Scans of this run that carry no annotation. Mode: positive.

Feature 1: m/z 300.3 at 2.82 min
100.4 5
135.1 6
140.1 17
141.2 6
154.1 5
180.0 6
198.0 6
241.8 6
243.1 6
264.2 5
283.6 5
298.2 5
300.1 7
300.3 100

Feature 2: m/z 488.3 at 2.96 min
149.0 8
227.1 11
289.6 10
291.2 11
296.0 9
304.0 9
338.0 9
368.9 8
378.9 10
413.3 17
414.3 11
431.3 13
485.8 10
488.3 100

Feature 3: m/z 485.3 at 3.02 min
135.7 27
227.1 40
256.1 26
322.2 30
337.2 59
412.3 30
413.3 42
414.3 29
431.3 30
466.3 33
470.3 51
483.2 27
485.3 100
485.3 27

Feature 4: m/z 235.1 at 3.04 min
122.1 11
157.1 9
171.1 11
175.6 12
179.1 8
187.1 10
191.6 10
192.1 9
194.0 9
197.2 14
204.6 13
206.1 10
233.1 17
235.1 100

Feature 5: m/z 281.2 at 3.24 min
101.0 9
104.4 9
110.7 9
147.8 9
182.1 10
199.0 12
203.1 100
204.1 10
212.1 9
221.1 9
230.1 10
230.1 10
279.2 14
281.2 21

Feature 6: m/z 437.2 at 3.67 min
213.0 7
213.1 7
241.1 7
259.2 6
334.0 6
346.6 12
351.1 6
359.1 7
375.7 7
419.3 9
434.2 7
435.7 6
436.9 6
437.2 100

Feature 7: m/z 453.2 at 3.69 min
161.1 4
222.8 3
331.6 4
339.9 3
345.2 4
367.1 3
383.1 3
394.5 4
395.9 3
397.2 3
420.2 4
451.2 4
453.1 5
453.2 100

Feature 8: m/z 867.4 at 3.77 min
266.1 4
316.0 5
437.2 11
453.2 100
454.2 26
455.2 17
588.8 5
722.9 5

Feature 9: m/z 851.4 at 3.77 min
101.0 8
258.4 7
336.2 7
437.2 100
437.7 7
438.2 12
439.2 15
454.2 8
455.2 10
726.1 7
755.8 7
767.4 8
768.8 7
787.8 7

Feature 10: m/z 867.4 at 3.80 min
135.0 6
277.0 5
325.1 4
437.2 8
452.8 5
452.8 5
453.2 100
453.3 8
454.2 32
455.2 17
455.2 4
456.2 11
675.3 5
696.7 4

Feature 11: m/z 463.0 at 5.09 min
140.1 100
141.1 13
142.1 15
157.1 33
183.1 28
407.1 19
409.1 20
411.1 14
425.1 37
427.1 43
428.1 26
429.1 33
461.0 25
463.0 27

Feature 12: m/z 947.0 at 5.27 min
411.1 34
412.1 17
413.1 42
415.1 13
447.0 13
449.0 34
450.0 22
451.0 16
483.0 61
484.0 14
485.0 100
486.0 27
487.0 46
488.0 31

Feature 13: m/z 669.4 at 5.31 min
178.6 6
207.1 6
288.2 6
341.1 7
353.1 11
371.2 7
383.0 7
427.1 6
552.9 7
601.1 6
648.4 7
650.1 6
664.6 8
669.4 100

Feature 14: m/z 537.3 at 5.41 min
156.1 7
183.1 5
226.0 7
248.1 5
271.1 5
297.1 5
313.5 8
333.0 6
385.4 5
424.8 5
448.5 5
469.0 7
537.3 100
537.4 10

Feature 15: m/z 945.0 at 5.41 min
375.1 14
411.1 47
412.1 19
413.1 41
414.1 14
447.0 40
449.0 33
483.0 92
484.0 21
485.0 100
486.0 16
487.0 37
488.0 15
489.0 14

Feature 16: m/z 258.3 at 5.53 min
50.6 5
107.1 7
141.1 6
199.2 5
202.0 6
216.1 6
221.2 6
222.1 5
236.5 6
236.9 6
237.1 5
256.3 7
256.3 8
258.3 100

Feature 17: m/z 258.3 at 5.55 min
109.1 4
147.1 4
180.0 5
184.2 5
187.1 5
207.2 4
223.1 4
232.9 5
256.1 5
256.3 21
256.3 7
258.1 4
258.2 4
258.3 100

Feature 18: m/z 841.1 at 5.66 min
124.1 13
181.5 11
299.0 13
395.1 46
396.1 14
397.1 42
431.0 100
432.1 14
433.0 64
435.0 22
604.8 14
684.8 11
711.2 13
773.3 11

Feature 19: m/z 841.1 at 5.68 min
83.8 10
247.8 9
263.1 10
341.1 9
395.1 100
396.1 24
397.1 38
398.1 10
431.0 82
432.0 26
433.0 64
434.0 13
435.0 31
487.0 9

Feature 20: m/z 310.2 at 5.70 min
159.0 5
196.0 5
218.9 5
223.2 5
232.9 5
238.9 5
243.5 5
254.5 5
269.0 6
269.1 5
285.9 5
292.9 5
310.1 6
310.2 100

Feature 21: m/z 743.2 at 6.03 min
77.9 4
285.1 8
335.1 100
336.1 28
395.1 17
396.1 6
397.1 9
431.0 30
432.1 10
433.0 42
434.0 9
435.0 14

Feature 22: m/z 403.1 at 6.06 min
157.0 7
219.7 6
236.1 7
264.6 7
283.3 15
296.1 7
327.1 7
333.9 7
335.1 100
336.1 13
337.1 6
360.9 7
362.2 7
400.3 7

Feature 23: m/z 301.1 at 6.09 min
84.8 9
136.1 10
164.5 11
217.1 11
227.0 10
235.1 11
236.1 11
250.1 10
261.0 24
279.1 21
280.1 9
298.3 9
299.1 10
301.1 100

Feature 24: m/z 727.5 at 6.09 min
83.4 7
335.1 12
336.1 9
409.3 8
413.2 10
413.3 8
419.2 21
427.9 7
435.2 9
511.1 8
612.1 10
690.4 7
725.5 9
727.5 100

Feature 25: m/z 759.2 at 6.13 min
335.1 100
336.1 18
337.1 5
411.1 7
413.1 6
447.0 6
449.0 11

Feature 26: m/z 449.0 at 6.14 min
173.1 11
233.1 15
250.5 10
279.1 10
335.1 28
401.2 11
411.1 78
412.1 22
413.1 60
414.1 18
415.1 21
416.1 10
447.0 66
449.0 100

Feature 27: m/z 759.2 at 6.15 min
335.1 100
336.1 23
411.1 4
447.0 9
449.0 11

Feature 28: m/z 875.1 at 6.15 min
233.1 6
301.1 6
411.1 35
412.1 14
413.1 36
414.1 8
415.1 10
447.0 73
448.0 24
449.0 100
450.0 23
451.0 37
452.0 17
453.0 6

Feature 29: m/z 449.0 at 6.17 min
140.1 8
195.3 7
204.1 7
205.0 8
233.1 18
301.1 9
335.1 8
411.1 94
412.1 23
413.1 86
414.1 34
415.1 23
447.0 87
449.0 100

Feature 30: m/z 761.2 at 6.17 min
335.1 100
336.1 18
447.0 10
449.0 11

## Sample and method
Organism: Cyanobacteria
Mass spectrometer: maXis
Preparation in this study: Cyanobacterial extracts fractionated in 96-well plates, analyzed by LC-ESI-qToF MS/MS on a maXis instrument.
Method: LC-ESI-qToF MS/MS, maXis
Study: Cyanobacteria
Repository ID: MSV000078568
